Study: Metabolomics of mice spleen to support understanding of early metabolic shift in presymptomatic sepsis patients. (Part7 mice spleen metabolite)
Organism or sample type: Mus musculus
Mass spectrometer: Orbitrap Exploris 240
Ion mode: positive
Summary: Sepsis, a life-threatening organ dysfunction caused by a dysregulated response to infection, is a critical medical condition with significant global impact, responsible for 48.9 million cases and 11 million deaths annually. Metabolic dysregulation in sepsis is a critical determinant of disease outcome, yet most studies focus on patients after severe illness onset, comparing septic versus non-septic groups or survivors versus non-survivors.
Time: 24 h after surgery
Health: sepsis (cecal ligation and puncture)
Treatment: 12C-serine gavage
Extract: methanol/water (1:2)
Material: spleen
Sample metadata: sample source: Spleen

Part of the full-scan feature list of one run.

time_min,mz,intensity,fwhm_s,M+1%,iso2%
6.08,683.392,3.1e5,3,-,-
6.08,376.724,3.1e5,3,-,-
6.08,557.049,2.9e5,3,-,-
6.08,533.309,2.9e5,3,-,-
6.09,302.219,2.1e6,3,-,-
6.09,302.111,1.8e6,3,-,-
6.09,543.387,1.7e6,3,-,-
6.09,700.069,1.6e6,5,109,-
6.09,675.726,1.2e6,3,99,-
6.09,263.103,9.8e5,3,-,-
6.09,638.030,7.9e5,3,107,-
6.09,347.208,7.8e5,3,-,-
6.09,251.137,5.5e5,12,-,-
6.09,344.182,5.0e5,3,-,-
6.09,507.297,4.9e5,3,-,-
6.09,464.303,4.7e5,3,-,-
6.09,580.682,3.1e5,3,-,-
6.09,742.394,2.9e5,3,67,-
6.10,378.202,1.6e6,6,19,-
6.10,300.199,1.2e6,4,32,-
6.10,743.372,8.6e5,3,47,-
6.10,318.148,8.1e5,4,-,-
6.10,240.079,6.8e5,3,-,-
6.10,371.229,5.8e5,4,19,-
6.10,506.298,2.8e5,3,-,-
6.11,630.863,2.3e6,3,71,-
6.11,247.165,1.9e6,3,-,-
6.11,420.911,1.9e6,3,73,-
6.11,603.574,1.5e6,3,-,-
6.11,391.228,1.3e6,3,64,-
6.11,213.160,1.3e6,3,-,-
6.11,354.200,1.3e6,3,-,-
6.11,603.323,1.2e6,3,79,-
6.11,599.391,1.2e6,3,37,-
6.11,804.095,1.0e6,3,110,-
6.11,532.253,9.1e5,3,55,-
6.11,758.407,7.5e5,3,101,-
6.11,277.118,6.9e5,3,-,-
6.11,435.224,5.5e5,3,-,-
6.11,314.207,4.8e5,8,-,-
